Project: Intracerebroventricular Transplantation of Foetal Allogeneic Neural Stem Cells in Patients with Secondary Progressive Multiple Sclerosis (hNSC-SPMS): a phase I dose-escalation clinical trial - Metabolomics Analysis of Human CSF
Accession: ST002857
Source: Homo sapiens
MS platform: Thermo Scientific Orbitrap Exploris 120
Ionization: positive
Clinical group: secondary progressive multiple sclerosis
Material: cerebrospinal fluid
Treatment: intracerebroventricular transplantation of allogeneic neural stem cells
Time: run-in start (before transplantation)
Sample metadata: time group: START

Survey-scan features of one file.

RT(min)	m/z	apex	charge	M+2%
2.43	597.117	7.0e4	-	-
2.43	282.279	7.3e4	-	-
2.43	105.043	4.5e4	-	-
2.44	87.092	5.1e5	-	-
2.44	101.071	2.4e5	-	-
2.44	110.071	2.1e5	-	-
2.44	125.071	1.5e5	-	-
2.44	108.068	1.4e5	-	-
2.44	82.048	1.0e5	-	-
2.44	165.113	7.5e4	-	-
2.44	88.112	5.0e4	-	-
2.44	279.159	4.5e5	-	-
2.44	773.073	1.2e5	-	-
2.44	69.045	1.1e5	-	-
2.45	268.979	8.7e4	-	-
2.45	103.956	1.0e5	-	-
2.45	225.043	9.6e4	-	-
2.45	845.115	9.5e4	-	-
2.45	846.144	9.1e4	-	-
2.46	401.287	3.4e5	-	-
2.46	739.106	3.0e5	1	-
2.46	357.067	2.7e5	-	-
2.46	357.261	5.7e5	-	-
2.46	359.029	3.3e5	-	-
2.46	308.026	3.1e5	-	-
2.46	694.144	2.5e5	-	-
2.47	313.235	4.5e5	-	-
2.47	463.264	3.5e5	-	-
2.47	382.044	3.1e5	-	-
2.47	716.229	2.7e5	1	-
2.47	599.240	2.0e5	-	-
2.47	300.061	1.7e5	-	-
2.47	797.139	1.4e5	-	-
2.47	341.018	7.9e4	-	-
2.47	843.144	5.5e5	1	-
2.47	281.051	2.5e5	-	-
2.47	80.037	2.0e5	-	-
2.47	447.100	2.0e5	-	-
2.47	370.057	2.0e5	-	-
2.47	373.081	1.8e5	-	-
2.47	707.651	8.9e4	-	-
2.47	299.062	5.5e5	-	-
2.47	692.145	5.4e5	1	-
2.47	322.078	2.5e5	-	-
2.47	727.212	1.6e5	1	-
2.47	741.107	1.1e5	-	-
2.47	264.090	1.0e5	-	-
2.48	691.139	3.4e5	-	-
2.48	671.153	1.8e5	-	-
2.48	190.071	1.1e5	-	-
2.48	249.058	1.1e5	-	-
2.48	778.155	5.5e5	1	-
2.48	226.159	5.5e5	-	-
2.48	727.140	1.6e5	-	-
2.48	911.132	1.1e5	-	-
2.48	67.042	1.0e5	-	-
2.48	765.128	9.7e4	-	-
2.49	403.233	6.3e5	-	-
2.50	846.142	1.1e5	-	-
2.50	413.090	3.0e5	-	-
2.50	69.045	1.2e5	-	-
2.50	141.959	1.0e5	-	-
2.51	89.507	2.5e5	-	-
2.51	845.114	1.1e5	1	-
2.51	283.224	8.0e4	-	-
2.51	105.954	7.3e4	-	-
2.51	113.964	6.9e4	-	-
2.51	105.043	6.5e4	-	-
2.51	109.023	6.3e4	-	-
2.51	80.050	5.9e5	-	-
2.51	145.985	2.4e5	-	-
2.51	841.156	5.4e4	1	-
2.51	116.144	4.5e4	-	-
2.52	412.093	3.5e5	-	-
2.52	839.843	4.4e4	-	-
2.52	101.108	4.3e4	-	-
2.52	880.827	4.2e4	-	-
2.52	840.157	3.9e4	-	-
2.52	711.130	2.6e5	1	41
2.52	123.964	1.5e5	-	-
2.52	399.272	7.7e4	-	-
2.52	501.108	6.4e4	-	-
2.52	706.175	6.0e4	-	-
2.52	88.076	5.2e4	-	-
2.52	767.136	3.9e4	-	-
2.52	113.071	5.2e5	-	-
2.52	124.087	5.1e5	-	-
2.52	560.132	1.6e5	-	-
2.52	471.061	1.4e5	-	-
2.52	355.246	8.9e4	-	-
2.52	595.382	7.5e4	-	-
2.52	432.067	6.3e4	-	-
2.52	579.275	5.5e4	-	-
2.52	414.090	5.4e4	-	-
2.52	100.076	5.3e4	-	-
2.52	82.053	4.9e4	-	-
2.52	125.071	3.8e4	-	-
2.53	83.060	3.8e5	-	-
2.53	121.966	2.5e5	-	-
2.53	87.092	2.3e5	-	-
